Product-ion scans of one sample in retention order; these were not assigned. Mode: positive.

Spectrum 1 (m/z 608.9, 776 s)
mass/charge;Abundance %
135.0;29
137.1;9
174.1;7
198.0;8
201.0;100
227.0;30
227.0;7
243.1;8
266.0;21
271.0;8
282.3;7
311.1;10
330.9;8
336.9;12
352.9;7
376.3;9
541.5;7
606.4;9

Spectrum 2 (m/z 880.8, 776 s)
mass/charge;Abundance %
159.0;46
201.0;44
227.0;100
401.9;36
430.9;52
446.9;36
469.9;50
472.9;99
474.9;35
494.6;38
515.9;46
605.9;58
608.9;81
634.9;38
676.9;51
741.9;35
766.8;40
799.8;40

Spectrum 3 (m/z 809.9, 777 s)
mass/charge;Abundance %
121.0;16
147.0;14
150.1;100
201.0;32
216.9;14
227.0;48
266.0;48
336.9;30
348.0;16
362.9;20
402.9;15
430.9;19
469.9;30
540.9;22
551.0;15
711.8;15
779.8;15
809.7;15

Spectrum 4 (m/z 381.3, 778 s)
mass/charge;Abundance %
108.0;100
119.0;42
130.0;43
160.9;46
173.1;51
174.9;38
180.1;41
381.2;71

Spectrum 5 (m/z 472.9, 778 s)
mass/charge;Abundance %
108.0;50
135.0;100
135.1;47
163.0;70
175.0;82
198.0;47
201.0;48
227.0;50
266.0;49
266.9;56
283.3;46
285.1;48
373.2;59
413.3;59
429.3;44
471.2;50
471.3;50
473.1;41

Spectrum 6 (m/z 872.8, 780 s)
mass/charge;Abundance %
151.1;30
179.1;40
227.0;100
271.0;34
294.9;37
362.9;70
430.9;33
431.9;30
447.2;31
469.9;42
499.9;28
582.9;35
600.9;28
736.4;32
773.8;35
828.6;39
831.2;32
870.6;31

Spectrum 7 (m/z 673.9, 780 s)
mass/charge;Abundance %
121.1;26
123.0;19
141.1;18
159.0;22
172.9;18
201.0;81
227.0;100
264.1;17
266.0;57
268.9;21
282.3;23
310.9;24
336.9;91
362.9;19
403.9;19
507.1;19
579.3;17
641.3;19

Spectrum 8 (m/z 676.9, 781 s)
mass/charge;Abundance %
135.0;19
159.0;29
162.9;15
201.0;100
227.0;26
230.9;27
236.2;20
264.9;15
266.0;23
268.9;16
271.0;18
336.9;81
362.9;15
379.9;22
404.9;21
411.2;16
417.1;15
452.2;17

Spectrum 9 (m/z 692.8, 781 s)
mass/charge;Abundance %
159.0;33
201.0;21
226.9;100
266.0;33
294.9;43
352.9;63
354.9;26
362.9;58
420.9;70
421.9;26
422.9;22
423.9;28
430.9;43
431.9;21
488.9;31
490.9;31
515.9;21
558.9;24

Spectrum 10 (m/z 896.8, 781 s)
mass/charge;Abundance %
150.1;18
227.0;100
235.2;18
336.9;16
352.9;16
422.9;23
478.9;16
488.9;33
490.8;15
540.9;17
556.9;26
568.0;20
657.3;19
716.8;15
736.8;16
760.8;15
770.9;15
782.6;15

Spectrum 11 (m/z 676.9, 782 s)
mass/charge;Abundance %
130.0;20
135.0;27
141.0;19
159.0;34
201.0;100
227.0;46
243.9;21
266.0;28
266.9;19
268.9;28
270.0;20
271.0;22
336.9;98
362.9;24
404.9;23
447.9;25
472.9;18
624.9;19

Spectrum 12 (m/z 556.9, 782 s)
mass/charge;Abundance %
135.0;18
159.0;73
190.9;17
201.0;18
216.9;91
218.9;15
227.0;100
228.0;17
231.9;16
263.2;19
271.0;19
282.1;22
317.9;18
343.1;15
378.9;21
448.9;17
474.9;16
486.9;15

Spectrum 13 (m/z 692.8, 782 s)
mass/charge;Abundance %
135.0;14
147.0;12
159.0;43
175.0;12
216.9;55
218.9;11
227.0;100
228.0;12
271.0;11
294.9;28
336.9;19
352.9;30
404.9;16
420.9;12
422.9;14
430.9;11
434.9;19
690.8;13

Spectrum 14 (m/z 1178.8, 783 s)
mass/charge;Abundance %
159.0;35
227.0;100
271.0;20
362.9;18
402.0;25
430.9;23
512.9;15
579.9;16
634.9;24
702.9;21
722.1;18
838.8;18
841.8;15
906.8;15
959.8;21
974.8;47
988.7;15
1046.7;17

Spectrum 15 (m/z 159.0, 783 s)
mass/charge;Abundance %
94.1;38
118.1;45
119.1;22
128.0;43
131.1;21
144.1;33
145.1;27
146.1;100
159.1;34

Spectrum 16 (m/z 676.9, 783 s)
mass/charge;Abundance %
159.0;38
201.0;53
227.0;87
267.0;18
268.9;20
271.0;26
301.2;20
336.9;100
337.9;22
379.9;19
402.0;22
404.9;77
405.0;17
430.9;30
469.9;24
471.9;19
472.9;53
540.9;25

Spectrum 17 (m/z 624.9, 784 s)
mass/charge;Abundance %
91.0;13
135.0;12
159.0;33
201.0;14
216.9;51
218.9;25
219.1;14
227.0;100
258.1;12
272.0;12
298.9;23
352.9;14
353.9;13
362.9;14
366.9;12
475.9;14
542.0;13
624.5;13

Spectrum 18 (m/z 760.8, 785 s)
mass/charge;Abundance %
135.0;16
159.0;30
184.1;34
201.0;16
216.9;19
218.9;17
227.0;100
227.0;15
244.9;14
257.0;14
284.9;14
294.9;19
352.9;53
362.9;19
404.9;15
420.9;16
430.9;20
564.8;13

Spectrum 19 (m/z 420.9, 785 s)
mass/charge;Abundance %
159.0;96
198.0;26
216.9;100
218.9;77
227.0;65
230.9;28
240.9;50
308.1;33
321.1;32
330.9;27
354.9;27
356.2;28
419.2;39
419.2;32
419.3;30
420.8;41
421.2;42
421.3;28

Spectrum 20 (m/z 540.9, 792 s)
mass/charge;Abundance %
135.0;8
159.0;13
162.9;5
175.0;6
193.1;5
201.0;100
202.0;6
216.9;5
226.9;17
243.9;5
266.0;5
267.1;5
294.9;5
336.9;6
340.1;5
380.9;5
468.8;6
507.3;5

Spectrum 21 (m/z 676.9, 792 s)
mass/charge;Abundance %
159.0;14
174.9;8
184.1;8
201.0;100
202.0;15
203.0;8
227.0;42
228.0;9
294.9;6
336.9;63
337.0;7
338.9;7
362.9;15
378.9;8
404.9;33
514.9;6
602.8;6
623.8;6

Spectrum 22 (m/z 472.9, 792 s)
mass/charge;Abundance %
107.0;14
107.0;17
135.0;40
159.0;24
166.4;14
200.1;14
201.0;100
201.1;15
202.0;18
227.0;23
290.9;14
292.9;16
310.9;14
312.8;14
312.9;13
313.3;13
314.9;14
473.2;17

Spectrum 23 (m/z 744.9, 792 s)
mass/charge;Abundance %
122.9;13
159.0;21
174.9;12
227.0;78
228.0;31
242.9;31
336.9;29
404.9;52
405.9;15
430.9;25
472.9;70
526.9;14
540.9;100
542.9;17
608.9;15
676.8;19
683.5;16
742.6;24

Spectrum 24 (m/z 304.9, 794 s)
mass/charge;Abundance %
168.9;33
175.0;39
188.9;44
206.9;45
216.9;44
218.0;38
238.9;35
242.9;32
244.9;28
245.9;50
246.9;28
246.9;49
264.9;29
266.9;28
269.9;44
278.9;34
305.2;100
305.2;43

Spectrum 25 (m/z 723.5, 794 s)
mass/charge;Abundance %
147.0;25
159.0;23
227.0;100
242.9;24
248.9;27
250.9;25
382.9;44
418.9;23
452.0;25
452.4;27
488.9;24
530.8;23
535.8;24
538.8;24
664.5;64
665.5;25
666.5;31
723.5;55

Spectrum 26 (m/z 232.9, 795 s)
mass/charge;Abundance %
115.0;20
127.9;20
130.9;23
140.9;69
144.9;22
158.9;100
167.0;30
172.9;22
176.9;26
184.0;19
185.9;19
204.9;18
211.9;18
212.9;39
214.9;23
216.9;18
219.9;22
232.9;23

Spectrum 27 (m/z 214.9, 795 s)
mass/charge;Abundance %
98.9;30
112.9;25
127.9;25
130.9;44
140.9;40
141.9;30
143.0;37
144.0;23
144.9;23
158.9;100
162.0;26
163.0;32
166.9;27
172.9;26
178.9;32
184.9;24
185.1;32
194.9;23

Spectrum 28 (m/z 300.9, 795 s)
mass/charge;Abundance %
153.9;48
162.9;100
163.4;55
176.9;49
187.9;48
190.9;87
197.0;49
208.4;49
210.9;50
214.9;62
214.9;49
225.9;49
233.9;51
234.9;73
246.9;51
250.9;53
257.9;62
285.1;52

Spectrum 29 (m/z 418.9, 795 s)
mass/charge;Abundance %
176.9;60
203.1;63
214.9;100
223.1;58
232.9;55
238.9;65
264.9;75
300.9;76
304.8;55
307.8;67
310.9;57
323.9;63
325.8;83
337.8;55
338.9;58
339.9;56
365.3;60
380.9;59

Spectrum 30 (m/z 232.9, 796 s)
mass/charge;Abundance %
96.9;22
106.0;20
112.9;33
116.9;22
132.9;26
140.9;96
142.9;22
144.9;21
158.9;100
164.0;21
174.9;21
176.9;41
181.4;21
188.9;24
194.9;21
202.5;23
203.9;21
219.9;21

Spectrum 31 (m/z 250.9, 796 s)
mass/charge;Abundance %
140.9;50
142.9;39
147.9;28
158.9;100
160.9;33
166.9;46
167.9;32
176.9;38
182.9;39
188.9;55
190.9;27
192.9;33
193.9;34
198.9;27
198.9;28
211.0;28
218.9;28
232.9;45

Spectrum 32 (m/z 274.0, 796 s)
mass/charge;Abundance %
114.9;18
140.9;47
158.9;100
161.0;15
162.9;15
170.9;44
178.9;17
179.9;16
181.1;16
188.9;17
195.0;30
214.9;28
221.9;16
232.9;24
246.9;13
250.9;14
263.9;13
266.4;13

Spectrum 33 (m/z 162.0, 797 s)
mass/charge;Abundance %
99.0;37
107.1;38
116.0;51
116.9;55
119.0;39
122.9;40
131.1;35
134.0;35
134.1;100
134.9;82
135.1;36
136.9;57
141.0;47
146.1;50
148.1;61
149.9;37
151.0;43
153.0;39

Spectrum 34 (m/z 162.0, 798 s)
mass/charge;Abundance %
98.0;36
116.9;41
119.1;45
120.1;43
120.9;38
123.0;74
132.1;38
134.1;72
134.1;38
134.9;38
134.9;80
135.1;78
137.0;45
141.0;39
146.1;58
148.1;39
157.0;38
159.0;100

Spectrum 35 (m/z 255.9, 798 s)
mass/charge;Abundance %
96.9;12
133.9;12
140.9;67
151.9;12
158.9;100
164.9;12
176.9;19
184.9;14
194.5;14
202.9;12
206.9;11
207.0;11
214.9;18
214.9;11
217.0;12
219.9;12
222.4;12
230.9;13

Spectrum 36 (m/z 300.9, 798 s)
mass/charge;Abundance %
186.9;35
188.9;47
192.9;47
214.9;96
216.9;36
218.9;43
226.9;35
234.9;33
236.9;30
236.9;100
243.9;30
244.9;28
245.9;28
250.9;66
252.9;42
254.9;36
261.9;39
264.6;28

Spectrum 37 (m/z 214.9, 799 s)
mass/charge;Abundance %
96.9;71
107.0;57
112.9;47
114.9;60
116.0;47
116.9;48
126.0;43
130.9;91
140.9;45
144.0;43
147.0;56
158.9;53
164.9;100
173.9;52
189.0;59
196.9;55
200.9;45
201.4;43

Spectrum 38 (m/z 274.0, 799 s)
mass/charge;Abundance %
118.9;33
138.9;20
140.9;97
144.9;27
146.9;22
158.9;100
170.9;30
176.9;32
186.9;51
195.0;28
196.9;23
199.9;22
204.9;26
212.9;19
222.9;21
232.9;21
248.9;20
266.9;21

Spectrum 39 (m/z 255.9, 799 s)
mass/charge;Abundance %
95.9;15
114.9;24
130.9;36
135.9;16
140.9;43
153.9;15
158.9;100
183.9;15
185.9;16
187.9;16
195.9;15
197.0;30
201.9;15
203.9;15
212.5;15
222.9;16
230.9;15
248.9;16

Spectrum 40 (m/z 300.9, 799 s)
mass/charge;Abundance %
158.9;100
170.9;27
171.4;30
185.9;30
194.9;39
200.9;42
202.9;26
218.9;30
221.4;27
236.9;41
238.9;35
245.9;26
251.4;26
252.9;28
254.9;26
266.8;27
268.6;28
273.9;26

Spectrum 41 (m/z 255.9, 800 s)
mass/charge;Abundance %
112.9;30
137.9;18
140.9;67
157.0;19
158.9;100
164.9;18
165.0;21
176.9;53
186.9;23
195.0;31
201.9;18
204.9;30
209.9;19
230.4;18
230.9;18
239.9;19
248.9;18
249.9;17

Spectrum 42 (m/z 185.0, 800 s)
mass/charge;Abundance %
98.0;99
102.0;87
102.0;46
114.0;65
114.9;100
116.0;51
116.0;52
117.0;45
120.9;51
128.0;39
132.9;84
137.0;43
142.0;46
143.0;50
152.1;46
155.0;46
159.0;53
162.9;40

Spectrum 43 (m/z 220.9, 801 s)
mass/charge;Abundance %
117.9;40
132.9;61
134.9;73
140.9;49
141.0;100
159.0;62
176.9;46
177.0;39
178.5;40
184.9;75
188.9;85
190.9;67
193.9;41
194.5;42
196.9;46
199.9;42
212.9;53
214.9;95

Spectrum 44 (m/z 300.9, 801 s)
mass/charge;Abundance %
100.9;52
158.9;57
163.9;51
166.9;51
182.9;55
218.9;55
218.9;53
221.6;62
223.9;52
224.9;58
229.3;54
234.9;93
236.9;100
249.8;54
252.9;58
252.9;54
259.9;52
283.9;62

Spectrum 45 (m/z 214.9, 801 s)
mass/charge;Abundance %
112.9;30
122.0;28
128.9;27
130.9;42
140.9;100
144.9;33
147.4;36
150.9;26
158.9;38
174.9;26
177.0;28
180.9;32
182.9;32
191.9;31
192.4;29
194.9;36
202.0;35
214.9;28

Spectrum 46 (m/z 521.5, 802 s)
mass/charge;Abundance %
368.9;32
384.5;32
385.5;44
395.5;33
396.1;33
413.8;38
422.0;41
424.5;36
429.3;35
437.4;34
442.5;100
446.1;39
451.5;74
476.3;33
490.0;45
498.5;53
504.4;36
505.8;39

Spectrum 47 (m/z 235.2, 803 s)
mass/charge;Abundance %
85.0;48
116.0;51
116.9;51
117.4;51
134.9;51
154.9;51
158.9;53
165.4;62
172.9;48
180.9;56
192.4;56
192.9;56
198.9;53
198.9;61
199.9;52
201.4;62
220.9;49
221.9;100

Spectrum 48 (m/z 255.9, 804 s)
mass/charge;Abundance %
140.9;50
158.9;100
176.9;27
178.9;27
182.4;28
182.9;31
184.5;27
186.9;29
188.0;33
198.9;52
201.4;51
216.9;32
219.6;28
221.9;31
232.9;30
235.9;27
239.9;29
241.9;30

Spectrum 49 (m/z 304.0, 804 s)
mass/charge;Abundance %
194.9;29
206.9;32
215.9;31
216.9;30
216.9;31
223.9;36
225.2;35
226.9;29
240.9;37
244.9;39
248.9;32
249.5;33
259.4;35
262.9;100
263.9;39
269.9;31
274.0;29
288.4;33

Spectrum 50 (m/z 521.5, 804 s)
mass/charge;Abundance %
324.9;41
362.9;42
395.5;47
424.5;100
425.0;44
430.8;47
442.5;48
445.1;46
451.5;58
454.9;47
461.8;47
473.7;50
481.0;49
490.0;49
497.9;44
500.5;44
507.5;44
508.0;44

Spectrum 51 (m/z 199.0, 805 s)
mass/charge;Abundance %
116.9;18
121.0;28
122.9;86
123.9;19
133.0;18
134.9;19
139.0;39
141.0;76
147.0;20
157.0;46
157.0;48
159.0;95
164.0;18
171.0;22
175.0;57
176.0;17
177.0;100
195.0;35

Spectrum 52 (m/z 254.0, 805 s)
mass/charge;Abundance %
132.0;42
140.9;42
148.0;43
158.9;100
164.4;40
177.9;43
180.9;46
182.9;39
185.9;44
191.9;38
198.9;51
212.9;42
213.9;43
218.9;39
222.4;41
226.5;47
230.9;67
246.9;40

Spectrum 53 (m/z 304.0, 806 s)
mass/charge;Abundance %
165.0;59
198.9;100
216.9;95
219.4;65
225.9;52
238.9;55
239.0;53
244.4;59
249.4;57
251.4;58
251.9;67
253.0;98
257.0;52
260.9;57
269.9;53
272.9;52
275.4;62
298.9;57

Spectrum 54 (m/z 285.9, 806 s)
mass/charge;Abundance %
178.1;24
188.9;24
194.9;40
200.9;25
226.9;35
234.9;25
238.9;26
241.9;25
242.9;30
242.9;27
244.9;75
245.9;24
252.9;26
262.9;100
269.9;31
270.4;24
280.9;69
282.9;26

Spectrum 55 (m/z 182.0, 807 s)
mass/charge;Abundance %
89.0;31
98.0;38
98.0;28
100.9;30
102.0;32
107.0;29
114.0;27
115.9;27
116.9;100
118.9;41
121.0;66
123.0;100
134.9;61
139.0;49
141.0;85
159.0;59
171.0;27
177.0;42

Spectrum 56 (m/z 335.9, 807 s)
mass/charge;Abundance %
95.1;31
233.9;32
242.9;33
246.9;31
258.9;55
270.9;30
274.9;64
276.9;100
277.9;44
279.9;34
280.9;37
286.9;37
292.9;75
294.9;89
299.9;42
309.9;31
312.9;63
329.9;34

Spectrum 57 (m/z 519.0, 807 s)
mass/charge;Abundance %
253.9;41
358.5;36
394.8;46
395.5;100
420.8;36
422.8;35
423.5;53
437.5;43
442.5;59
446.9;46
465.3;46
474.3;41
474.8;38
480.5;49
481.0;43
498.6;53
507.5;79
516.8;47

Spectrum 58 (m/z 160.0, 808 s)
mass/charge;Abundance %
98.0;40
99.0;40
101.9;42
108.5;57
116.9;100
118.9;35
119.0;42
121.0;38
122.9;43
129.0;39
134.9;37
136.9;52
139.0;36
140.9;49
141.0;41
145.1;46
146.1;38
153.0;73

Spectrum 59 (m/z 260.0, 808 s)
mass/charge;Abundance %
165.9;26
168.9;29
171.9;25
178.9;26
191.9;25
194.9;38
198.9;38
200.9;75
206.9;27
215.9;24
218.9;48
234.0;24
234.9;42
235.9;25
236.4;26
236.9;100
239.4;24
255.0;52

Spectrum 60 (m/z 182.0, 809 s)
mass/charge;Abundance %
102.0;19
116.9;23
118.9;16
119.0;18
120.0;22
121.0;17
122.9;20
123.9;16
134.9;30
139.0;34
141.0;100
143.0;19
145.0;21
151.9;20
153.0;17
159.0;66
169.9;18
177.0;29

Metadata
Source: Homo sapiens
Acquired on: maXis
Preparation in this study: Mucus samples analysed by UPLC-MS/MS on a maXis QTOF instrument.
Material: sinus mucus
Data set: CF sinusitis samples
